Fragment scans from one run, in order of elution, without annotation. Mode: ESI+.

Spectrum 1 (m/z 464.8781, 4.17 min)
**vs, > 70 %** 446.8629
**s, 30–70 %** 428.8488 429.8551 464.8726
**m, 10–30 %** 152.0585 208.0705 257.9864 314.8557 368.8751 392.8315 430.8474 434.7783 447.8582 449.4514

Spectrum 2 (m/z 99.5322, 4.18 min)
**vs, > 70 %** 88.0243
**s, 30–70 %** 97.0065
**w, ≤ 10 %** 91.0275

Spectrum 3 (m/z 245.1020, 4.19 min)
**vs, > 70 %** 245.1010
**m, 10–30 %** 175.0536 185.8200 202.2103 232.9402
**w, ≤ 10 %** 178.8960 199.0921 209.1653 215.9180

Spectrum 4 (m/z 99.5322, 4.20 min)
**vs, > 70 %** 88.0240 97.0284
**s, 30–70 %** 79.0200
**m, 10–30 %** 89.0214

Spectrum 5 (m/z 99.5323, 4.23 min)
**vs, > 70 %** 88.0232
**s, 30–70 %** 79.0173 97.0282
**m, 10–30 %** 78.9969 80.9923 82.0117 91.0301
**w, ≤ 10 %** 88.0982

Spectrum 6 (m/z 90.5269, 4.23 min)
**vs, > 70 %** 88.0241
**s, 30–70 %** 79.0215
**w, ≤ 10 %** 88.1413

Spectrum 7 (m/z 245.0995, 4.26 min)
**vs, > 70 %** 245.1006
**m, 10–30 %** 187.1234
**w, ≤ 10 %** 82.0271 185.1342 207.0555 218.1533 220.1080

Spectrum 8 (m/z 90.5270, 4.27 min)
**vs, > 70 %** 88.0243
**s, 30–70 %** 79.5208

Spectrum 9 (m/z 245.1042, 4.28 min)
**vs, > 70 %** 245.1024
**m, 10–30 %** 141.0702 160.0536 187.1136 209.0804 227.0628 232.9314 234.9366 236.0985
**w, ≤ 10 %** 164.0648 183.0359 189.9068 217.0698 236.1900

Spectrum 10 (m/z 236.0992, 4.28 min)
**vs, > 70 %** 125.0967 227.0630
**s, 30–70 %** 153.0270 164.0409 183.1760 191.0554 191.9440 193.9475 209.0303 216.9416 216.9707 218.9432 219.0510 236.0961

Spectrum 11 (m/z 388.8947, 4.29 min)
**vs, > 70 %** 368.8862 388.8897
**s, 30–70 %** 177.0589 270.9166 271.1534 271.9200 315.8610 316.8604 318.8508 332.8753 335.8814 354.8866 370.8818 387.2276

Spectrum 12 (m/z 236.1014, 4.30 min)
**vs, > 70 %** 191.0608 216.9436
**s, 30–70 %** 180.9194 191.0397 211.9552 236.0999
**m, 10–30 %** 166.9350 170.9625 209.0525 225.0701
**w, ≤ 10 %** 145.8200

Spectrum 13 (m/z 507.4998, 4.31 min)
**vs, > 70 %** 507.5040
**s, 30–70 %** 498.4971
**m, 10–30 %** 162.1321 232.0005 308.3547 323.8879 342.0576 343.8501 399.8506 410.8628 415.8347 428.8344 499.4946 505.3017

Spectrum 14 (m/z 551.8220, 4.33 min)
**vs, > 70 %** 551.8250
**m, 10–30 %** 89.0605 123.0570 209.1436 245.1449 369.3664 386.8239 388.8902 478.4735 488.9570 497.9244 504.7976 506.1680 532.8221

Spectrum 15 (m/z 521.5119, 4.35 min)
**vs, > 70 %** 507.4994
**s, 30–70 %** 498.4917 507.9999
**m, 10–30 %** 95.0879 127.0722 134.0875 239.1472 265.8855 388.8063 451.4963 476.0981 498.6602 519.2865 519.3308

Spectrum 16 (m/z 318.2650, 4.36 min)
**vs, > 70 %** 318.2625
**s, 30–70 %** 134.0813 316.2481
**m, 10–30 %** 88.0799 192.0739 214.9244 223.9286 232.9378 240.8940 241.9442 255.0652 256.2325 272.8848 290.8875

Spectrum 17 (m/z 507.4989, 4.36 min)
**vs, > 70 %** 498.4937
**s, 30–70 %** 505.3429 507.4967
**m, 10–30 %** 305.8298 306.8354 314.8818 331.9733 339.8978 340.9377 442.4858 451.1487 472.8042 474.8247 492.8184

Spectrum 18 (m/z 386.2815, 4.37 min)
**vs, > 70 %** 386.2820
**s, 30–70 %** 368.8804
**m, 10–30 %** 157.0845 182.1082 199.1227 266.8682 301.9141 302.8119 309.9063 314.8469 316.8525 330.8903 331.1229 340.2707

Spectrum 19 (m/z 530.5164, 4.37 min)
**vs, > 70 %** 507.4932
**s, 30–70 %** 226.8951 508.0053
**m, 10–30 %** 232.1259 281.9238 317.1744 386.8965 405.8701 411.9839 456.8195 466.9562 470.0978 473.0212 516.5072

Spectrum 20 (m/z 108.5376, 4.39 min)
**vs, > 70 %** 90.5263
**s, 30–70 %** 97.0307 98.5136 99.5345 108.5369
**m, 10–30 %** 90.9470 100.0304

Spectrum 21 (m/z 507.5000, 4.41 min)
**vs, > 70 %** 505.3358
**s, 30–70 %** 498.4978 507.4961
**m, 10–30 %** 168.9822 235.0480 255.9715 304.8789 334.8552 443.7890 451.4947 454.1299 488.2820 498.9885 505.8336

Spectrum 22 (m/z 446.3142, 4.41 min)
**vs, > 70 %** 156.0765
**m, 10–30 %** 133.0860 157.0713 203.0724 203.7822 271.9210 294.8831 297.1356 376.8463 398.9523 429.8441
**w, ≤ 10 %** 263.9243 380.8386 427.8280

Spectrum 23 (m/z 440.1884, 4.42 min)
**vs, > 70 %** 440.1898
**s, 30–70 %** 431.1848 431.6827
**m, 10–30 %** 227.1436 232.9917 246.1414 247.8894 261.0805 306.8669 343.0326 349.9298 368.8758 378.3210 428.0533

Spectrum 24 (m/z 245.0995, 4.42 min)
**vs, > 70 %** 245.1003
**w, ≤ 10 %** 93.0697 168.9240 213.9128 223.0540 227.9400 236.9120

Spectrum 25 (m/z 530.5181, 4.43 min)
**vs, > 70 %** 498.4933 507.5045 517.6234
**s, 30–70 %** 112.0916 201.1469 235.9018 245.0341 271.9189 390.2353 393.7924 428.4920 451.4974 487.1923 498.1504

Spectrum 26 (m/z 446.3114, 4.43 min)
**vs, > 70 %** 156.0777 368.8843
**s, 30–70 %** 133.0863 226.9006 255.1498 280.9317 316.8200 330.9632 343.8054 368.3694 375.7181 419.8304 428.8383 429.3057

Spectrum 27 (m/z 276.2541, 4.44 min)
**vs, > 70 %** 276.2525
**m, 10–30 %** 107.0877 212.9166 257.9671
**w, ≤ 10 %** 92.0722 221.0742 222.8859 241.9178 247.9986 252.9606 259.1589 260.9965 264.9506 266.9496

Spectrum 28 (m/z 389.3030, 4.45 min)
**vs, > 70 %** 270.2436 389.2985
**s, 30–70 %** 230.0790 271.2494 310.9145 368.8783 369.3816 370.8831 371.8853
**m, 10–30 %** 167.0313 233.8908 274.8977 357.8568 360.1998

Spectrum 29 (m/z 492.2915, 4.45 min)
**vs, > 70 %** 492.2986
**m, 10–30 %** 145.1039 147.0976 240.9194 254.8831 318.6570 351.2327 363.3489 386.9300 456.5060 465.1353 477.9303 489.2847 490.2816

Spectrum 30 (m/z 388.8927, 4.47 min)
**vs, > 70 %** 386.8985 388.8963
**s, 30–70 %** 171.1198 217.8908 256.8776 264.8929 278.9280 314.3398 342.0127 350.8820 352.8646 370.8831 387.1932 387.2359

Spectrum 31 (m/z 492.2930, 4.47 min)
**vs, > 70 %** 492.2902
**m, 10–30 %** 117.0939 229.1585 232.9284 260.9358 319.9149 323.1520 362.8307 364.7991 392.8158 489.3015 489.7962
**w, ≤ 10 %** 245.8695 448.2431

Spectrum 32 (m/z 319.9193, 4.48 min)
**vs, > 70 %** 241.9360 301.0738
**s, 30–70 %** 187.9192 230.0808 232.9370 234.9290 242.9346 244.9207 263.8857 271.9180 272.8859 302.0782 308.9023
**m, 10–30 %** 196.9148

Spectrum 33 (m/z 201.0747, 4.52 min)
**vs, > 70 %** 201.0750
**m, 10–30 %** 155.0583 176.9846 191.9384 193.9461
**w, ≤ 10 %** 122.9984 155.9362 156.9745 157.1841 182.9498 183.1361 183.1501 184.9698 188.9752

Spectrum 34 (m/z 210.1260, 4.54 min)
**vs, > 70 %** 210.1255
**m, 10–30 %** 132.9990 150.0761 157.0276 161.0960 164.9287 172.9453 173.9317 184.9449 192.1121 195.1286 201.1215
**w, ≤ 10 %** 173.0567 191.0225

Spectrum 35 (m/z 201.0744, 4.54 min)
**vs, > 70 %** 201.0730
**m, 10–30 %** 192.1132
**w, ≤ 10 %** 99.0925 107.0605 157.0737 166.9602 168.8229 182.9725 183.1071 183.9949 191.0841 193.1120 194.9920 196.9905

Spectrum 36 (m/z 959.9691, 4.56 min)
**vs, > 70 %** 959.9645
**m, 10–30 %** 137.0599 193.0538 484.2712 517.1028 672.1159 709.7623 787.5629 817.1512 829.3323 899.7578 932.5741
**w, ≤ 10 %** 708.7341 939.5018

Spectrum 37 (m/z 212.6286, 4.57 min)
**vs, > 70 %** 201.1210
**s, 30–70 %** 163.9603
**m, 10–30 %** 116.0512 161.0291 165.9231 188.9750 192.1123 193.9659 193.9860 194.0754 210.1251
**w, ≤ 10 %** 162.0055 164.9217 169.9881

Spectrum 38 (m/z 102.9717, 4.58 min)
**vs, > 70 %** 84.9600 88.0243 102.9717
**s, 30–70 %** 92.0355
**m, 10–30 %** 100.9927

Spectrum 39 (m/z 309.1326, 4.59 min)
**vs, > 70 %** 309.1314
**m, 10–30 %** 293.2005
**w, ≤ 10 %** 119.0860 197.0572 235.8656 278.9160 283.8966 289.9655 290.9070 298.9109 299.9061 301.9228 306.8997 307.1982

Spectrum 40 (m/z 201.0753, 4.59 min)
**vs, > 70 %** 201.0739
**m, 10–30 %** 191.9469
**w, ≤ 10 %** 115.9965 149.9392 158.9696 159.9681 163.9520 177.9157 182.9764 184.9720 196.0183 198.0249

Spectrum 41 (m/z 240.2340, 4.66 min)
**vs, > 70 %** 240.2327
**m, 10–30 %** 89.0592 159.0428 171.1354 207.0542 211.0479 211.9370 223.9182 225.0302
**w, ≤ 10 %** 149.1353 154.0586 176.0704 212.9174 237.1144

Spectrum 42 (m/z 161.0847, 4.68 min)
**vs, > 70 %** 143.9981
**s, 30–70 %** 138.0670 141.0740
**m, 10–30 %** 102.9702 112.9675 125.9841 138.0242 141.9558 152.0785 157.0398
**w, ≤ 10 %** 139.0163

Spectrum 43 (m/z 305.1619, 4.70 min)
**vs, > 70 %** 305.1587
**m, 10–30 %** 242.1104
**w, ≤ 10 %** 113.0627 171.1407 178.0978 185.0795 207.0529 219.0579 237.0611 262.0760 263.0909 271.8791 302.9241 303.1781

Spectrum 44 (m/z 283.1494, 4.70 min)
**vs, > 70 %** 283.1489
**m, 10–30 %** 263.0820
**w, ≤ 10 %** 171.1386 172.1418 181.0352 184.9478 189.0750 198.0814 198.1111 219.0525 220.0947 237.0638 240.2299 260.9285

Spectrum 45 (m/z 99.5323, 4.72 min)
**vs, > 70 %** 97.0293
**s, 30–70 %** 88.0237
**m, 10–30 %** 79.0166 80.9936
**w, ≤ 10 %** 81.9515

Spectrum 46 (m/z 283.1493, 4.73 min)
**vs, > 70 %** 283.1485
**s, 30–70 %** 171.1367
**m, 10–30 %** 189.0779 260.9169 263.0844
**w, ≤ 10 %** 159.0155 167.0694 168.9253 190.0880 196.9189 219.0541 239.9344 256.9868 269.9174

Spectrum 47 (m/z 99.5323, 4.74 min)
**vs, > 70 %** 88.0237
**s, 30–70 %** 79.0175
**m, 10–30 %** 80.9914 82.0201 87.0031 88.0083 91.0225 97.0279
**w, ≤ 10 %** 97.0044

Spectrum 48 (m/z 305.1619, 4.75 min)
**vs, > 70 %** 305.1591
**m, 10–30 %** 171.1389
**w, ≤ 10 %** 167.0658 189.0760 207.0620 212.1013 219.0593 233.0735 242.1073 245.0719 248.1213 261.1441 263.0831 267.9139

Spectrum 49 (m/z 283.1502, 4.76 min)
**vs, > 70 %** 283.1494
**s, 30–70 %** 167.0654
**m, 10–30 %** 89.0627 133.0692 171.1332 177.0566 237.0672 240.2432 242.8951 253.9138 269.9178 272.9137 274.9383 279.9333

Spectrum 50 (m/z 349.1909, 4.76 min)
**vs, > 70 %** 349.1871
**m, 10–30 %** 171.1393
**w, ≤ 10 %** 173.0603 233.0703 233.1069 242.1150 260.9131 277.1320 286.1410 318.8920 320.8938 327.1802 327.6821 333.1216

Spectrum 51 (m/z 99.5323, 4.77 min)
**vs, > 70 %** 88.0247
**m, 10–30 %** 78.0002 79.0201 87.9967 97.0288

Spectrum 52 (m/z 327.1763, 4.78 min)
**vs, > 70 %** 327.1752
**m, 10–30 %** 211.0887 219.0516 264.1211
**w, ≤ 10 %** 171.1394 233.1007 255.1197 263.0831 289.0977 291.1953 298.8866 305.1533 307.1102 308.9073

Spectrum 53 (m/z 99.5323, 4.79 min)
**vs, > 70 %** 88.0225 97.0288
**s, 30–70 %** 90.0214
**m, 10–30 %** 79.0182 91.8579 97.0095 98.0230
**w, ≤ 10 %** 97.0581

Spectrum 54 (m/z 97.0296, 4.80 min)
**vs, > 70 %** 78.9975

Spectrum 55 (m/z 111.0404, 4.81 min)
**vs, > 70 %** 79.0284 97.0287
**s, 30–70 %** 92.9517

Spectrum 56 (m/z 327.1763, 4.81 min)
**vs, > 70 %** 327.1759
**m, 10–30 %** 121.1015 161.0088 167.0627 211.0911 240.8965 264.1148 272.8837 281.9011 283.1485 304.0036 308.8773 308.9103
**w, ≤ 10 %** 177.1138

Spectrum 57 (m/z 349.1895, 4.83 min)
**vs, > 70 %** 349.1882
**m, 10–30 %** 174.0739 305.1740 311.8878
**w, ≤ 10 %** 233.1049 234.9366 243.8672 290.8946 291.1873 304.1134 308.9026 312.8766 320.8794 329.9074

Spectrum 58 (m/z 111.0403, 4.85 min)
**vs, > 70 %** 100.0311
**s, 30–70 %** 87.0045 97.0282 99.0181 108.9626
**m, 10–30 %** 92.9379

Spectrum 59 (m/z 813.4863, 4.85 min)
**vs, > 70 %** 813.4844
**w, ≤ 10 %** 133.0837 257.1421 446.2194 525.7885 534.0562 624.2069 631.4170 651.2115 669.3586 699.4286 724.9661 810.5302 811.4058

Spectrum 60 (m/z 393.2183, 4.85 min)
**vs, > 70 %** 220.0983 293.0597
**s, 30–70 %** 187.0611 189.0781 218.9936 235.0810 252.1312 253.1592 308.9116 321.1554 333.1220 337.2078 360.3829 365.0191

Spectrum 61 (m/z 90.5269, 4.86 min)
**vs, > 70 %** 79.0185 88.0231
**m, 10–30 %** 90.5269

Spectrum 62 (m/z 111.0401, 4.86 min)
**vs, > 70 %** 88.0238 97.0283
**s, 30–70 %** 79.0195
**m, 10–30 %** 74.9735 101.0282

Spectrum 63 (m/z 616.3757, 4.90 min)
**vs, > 70 %** 616.3716
**w, ≤ 10 %** 103.0778 133.0842 193.1403 299.0435 331.1090 364.3650 369.1963 459.8414 535.3279 539.1998 593.2562 600.2309 613.3260

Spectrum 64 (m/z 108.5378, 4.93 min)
**vs, > 70 %** 97.0280
**s, 30–70 %** 79.0196 87.0039 89.9605 91.0254 100.0341

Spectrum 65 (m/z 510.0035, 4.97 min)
**vs, > 70 %** 498.4932 507.4967 507.9976
**s, 30–70 %** 177.1059 247.9296 315.8815 347.8591 376.3141 451.4916 460.4783
**m, 10–30 %** 133.0259 184.1701 484.4547 501.5189

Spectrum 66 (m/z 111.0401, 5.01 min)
**vs, > 70 %** 88.0229
**s, 30–70 %** 97.0270
**m, 10–30 %** 82.0218 100.9251

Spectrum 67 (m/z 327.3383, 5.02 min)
**vs, > 70 %** 254.2475 327.3358
**m, 10–30 %** 166.1199 229.1400 242.0327 251.0898 255.2523 271.1477 281.0860 307.9030 308.9108 309.9152 325.2818
**w, ≤ 10 %** 229.8897

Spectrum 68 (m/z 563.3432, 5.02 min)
**vs, > 70 %** 561.3279 563.3365
**s, 30–70 %** 175.0167 242.8767 262.9156 279.0872 344.3679 382.8052 448.8860 465.4121 466.8594 476.8973 528.8004 543.4836

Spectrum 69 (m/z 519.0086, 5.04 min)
**vs, > 70 %** 507.4974
**s, 30–70 %** 498.4988
**m, 10–30 %** 89.0609 99.0836 136.0872 218.9286 263.9148 368.9745 411.8441 415.1603 470.3244 484.9529 507.9959 517.2827

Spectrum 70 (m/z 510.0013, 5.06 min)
**vs, > 70 %** 498.4957
**s, 30–70 %** 103.0760 117.0893 421.5174 472.8045 508.3383
**m, 10–30 %** 133.1108 185.9324 207.0874 257.1280 453.7953 463.0203 463.7774 507.9962

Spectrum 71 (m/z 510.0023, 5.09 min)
**vs, > 70 %** 507.4979
**s, 30–70 %** 117.0893 133.0867 147.1019 161.1185 169.0857 498.4879
**m, 10–30 %** 149.1024 207.0547 209.1308 342.9212 428.8432 506.8135 507.1129

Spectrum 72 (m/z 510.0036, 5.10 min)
**vs, > 70 %** 507.5041
**s, 30–70 %** 498.4897
**m, 10–30 %** 133.0863 161.1153 177.1104 499.0036
**w, ≤ 10 %** 103.0763 117.0913 178.1129 267.1700 304.1822 337.0887 382.4342 423.2634

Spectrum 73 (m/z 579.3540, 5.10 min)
**vs, > 70 %** 579.3501
**m, 10–30 %** 577.3452
**w, ≤ 10 %** 117.0921 131.0213 171.1416 235.1547 293.1975 395.8450 398.8547 442.9158 499.2863 559.2058 576.8613 577.3877

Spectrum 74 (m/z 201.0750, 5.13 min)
**vs, > 70 %** 201.0749
**m, 10–30 %** 190.1082 191.9405
**w, ≤ 10 %** 113.9851

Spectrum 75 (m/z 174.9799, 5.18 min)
**vs, > 70 %** 156.9657 164.0031
**s, 30–70 %** 125.9610 130.0396 132.0359 150.0112

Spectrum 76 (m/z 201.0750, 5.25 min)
**vs, > 70 %** 201.0732
**w, ≤ 10 %** 172.9662

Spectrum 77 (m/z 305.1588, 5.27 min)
**vs, > 70 %** 305.1562
**m, 10–30 %** 222.8962
**w, ≤ 10 %** 130.9682 196.9059 203.0544 231.8715 244.0180 259.0063 268.8895 278.8613 288.8623 303.1452 303.1881 303.3226

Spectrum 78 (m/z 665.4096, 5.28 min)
**vs, > 70 %** 665.4119
**w, ≤ 10 %** 123.0792 147.0987 221.0932 227.1256 281.1792 391.8444 400.3809 473.8058 526.1854 526.8041 569.7961 609.0062 639.0283

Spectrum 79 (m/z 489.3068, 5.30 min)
**vs, > 70 %** 489.3024
**w, ≤ 10 %** 208.0866 278.9970 289.0887 327.7979 360.8389 368.9877 393.8387 403.4933 421.0072 444.8363 447.8463 465.4948 475.6614

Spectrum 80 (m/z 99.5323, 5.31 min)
**vs, > 70 %** 88.0240
**s, 30–70 %** 79.0194 97.0291
**w, ≤ 10 %** 89.0238

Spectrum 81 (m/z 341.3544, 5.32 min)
**vs, > 70 %** 268.2649 341.3548
**m, 10–30 %** 269.2648
**w, ≤ 10 %** 154.0561 167.0666 199.1677 263.0842 268.2987 270.2593 308.9075 310.1196 312.3772 325.2391 338.8993

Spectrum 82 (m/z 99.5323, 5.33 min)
**vs, > 70 %** 88.0246 99.5304
**s, 30–70 %** 97.0311
**m, 10–30 %** 90.5260
**w, ≤ 10 %** 88.1695

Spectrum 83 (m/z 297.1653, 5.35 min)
**vs, > 70 %** 297.1626
**m, 10–30 %** 176.0702 199.1748 220.0982 251.0784 295.1866
**w, ≤ 10 %** 107.0881 167.0708 177.0410 237.0632 258.9010 263.0776 270.9223 280.1472

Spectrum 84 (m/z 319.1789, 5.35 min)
**vs, > 70 %** 319.1752
**m, 10–30 %** 167.0659 214.9226 219.0535 242.1138
**w, ≤ 10 %** 189.0783 190.0838 215.0532 221.9226 236.8676 261.9158 263.0802 306.9000 307.1180

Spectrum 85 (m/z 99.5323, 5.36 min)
**vs, > 70 %** 88.0241
**s, 30–70 %** 97.0284
**w, ≤ 10 %** 79.0169

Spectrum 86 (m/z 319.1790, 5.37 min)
**vs, > 70 %** 319.1756
**m, 10–30 %** 199.1688
**w, ≤ 10 %** 185.9022 196.9115 203.9124 214.9307 216.9261 223.9441 242.9037 289.9965 301.2163 308.1104 308.9045 317.1170

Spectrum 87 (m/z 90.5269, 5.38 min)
**vs, > 70 %** 79.0207 88.0240
**m, 10–30 %** 85.9008

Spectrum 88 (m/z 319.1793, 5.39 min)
**vs, > 70 %** 319.1748
**s, 30–70 %** 199.1654 233.1044 301.2202
**m, 10–30 %** 189.0829 211.1127 241.9446 242.1046 245.0718 251.1392 251.9030 274.1969 306.9110 310.6978

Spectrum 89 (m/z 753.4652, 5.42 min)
**vs, > 70 %** 753.4590
**w, ≤ 10 %** 388.4096 401.2559 417.0764 497.3476 511.2741 515.7404 537.6471 572.8239 590.6675 591.1159 610.3046 613.7692 708.9981

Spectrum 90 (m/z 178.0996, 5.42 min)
**vs, > 70 %** 168.0181
**m, 10–30 %** 95.0851 113.9874 123.1255 131.9935 138.9667 141.9595 150.0143 151.0147 167.0939
**w, ≤ 10 %** 158.9658 168.8588 169.9704 173.0190

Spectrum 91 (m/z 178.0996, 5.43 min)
**vs, > 70 %** 168.0179 176.0990
**s, 30–70 %** 95.0821 113.9866 150.0103 162.0019 178.1011
**m, 10–30 %** 114.0102 131.9959 150.0471 151.0107 157.0475 158.9794 176.1606

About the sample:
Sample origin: Homo sapiens
Instrument: maXis
Clinical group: healthy
Material: facial skin swab
Method: C18 reverse phase, ESI positive, maXis
Extract: ethanol-water 1:1
Dataset: Shiseido skin samples
Repository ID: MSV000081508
